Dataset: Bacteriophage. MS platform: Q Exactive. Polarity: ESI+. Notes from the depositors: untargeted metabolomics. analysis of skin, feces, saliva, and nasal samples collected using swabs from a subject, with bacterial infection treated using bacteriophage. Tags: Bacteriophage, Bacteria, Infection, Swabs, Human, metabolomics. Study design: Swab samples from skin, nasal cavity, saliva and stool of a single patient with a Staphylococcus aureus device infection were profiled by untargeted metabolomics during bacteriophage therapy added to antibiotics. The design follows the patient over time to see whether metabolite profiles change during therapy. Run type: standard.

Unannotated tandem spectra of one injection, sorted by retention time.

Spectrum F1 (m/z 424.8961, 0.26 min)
90.977;100%,220.935;63%,288.922;37%

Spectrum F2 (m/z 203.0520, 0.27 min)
55.045;4%,105.037;5%,135.003;30%,184.830;6%,203.053;100%

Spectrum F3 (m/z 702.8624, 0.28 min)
90.977;48%,158.964;53%,226.952;100%,294.939;5%,362.926;16%,430.914;3%

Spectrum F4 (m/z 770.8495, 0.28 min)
90.977;40%,158.964;55%,226.952;100%,294.939;3%,362.927;19%,430.917;6%

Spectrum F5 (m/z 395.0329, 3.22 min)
59.038;3%,85.929;4%,97.855;3%,349.028;6%,367.039;59%,370.026;10%,385.049;100%

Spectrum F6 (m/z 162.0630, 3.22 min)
53.934;4%,84.960;32%,102.970;7%,105.034;100%,139.982;30%,162.066;15%

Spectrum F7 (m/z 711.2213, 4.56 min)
316.085;15%,334.097;6%,346.096;3%,360.076;3%,370.059;5%,388.070;2%,398.091;100%,416.102;38%

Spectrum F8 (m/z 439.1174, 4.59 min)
126.078;3%,179.883;2%,277.924;2%,279.994;3%,298.075;3%,316.085;25%,328.086;5%,334.097;11%,360.075;5%,370.061;4%,370.361;2%,370.657;2%,398.091;100%,416.102;37%

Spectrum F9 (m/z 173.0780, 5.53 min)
61.958;2%,90.903;4%,122.019;3%,131.930;5%,149.941;18%,150.014;4%,173.079;100%

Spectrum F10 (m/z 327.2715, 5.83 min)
68.065;3%,74.994;3%,77.006;14%,83.086;3%,89.060;3%,92.042;3%,95.016;100%,129.987;4%,310.309;9%,327.271;27%

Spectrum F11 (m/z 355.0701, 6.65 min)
73.047;30%,79.021;14%,82.945;7%,91.057;100%,93.037;15%,95.016;26%,114.073;6%,117.073;7%,131.089;8%,268.979;12%,285.009;43%,303.019;10%,332.307;7%,355.071;47%

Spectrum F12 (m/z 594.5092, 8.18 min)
65.010;5%,209.117;95%,237.112;100%,247.140;6%,293.174;17%,326.381;6%,343.901;6%,372.068;6%,506.367;7%

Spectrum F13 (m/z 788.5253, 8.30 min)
90.102;6%,125.082;39%,126.078;100%,127.073;14%,356.427;7%,387.273;7%

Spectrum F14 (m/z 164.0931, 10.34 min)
71.930;2%,72.937;34%,90.948;15%,100.024;4%,106.037;4%,108.958;3%,113.964;100%,131.974;60%,133.954;3%,154.990;5%,164.093;39%

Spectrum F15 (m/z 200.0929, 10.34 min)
84.960;3%,96.856;3%,117.960;19%,128.951;4%,131.974;4%,135.970;11%,155.975;5%,159.066;6%,176.982;5%,177.956;3%,200.093;100%

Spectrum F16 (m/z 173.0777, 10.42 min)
90.903;12%,99.003;3%,108.913;2%,113.963;3%,122.019;17%,131.930;13%,131.974;9%,146.071;3%,149.940;44%,149.972;12%,149.983;3%,150.014;40%,167.951;5%,173.080;100%
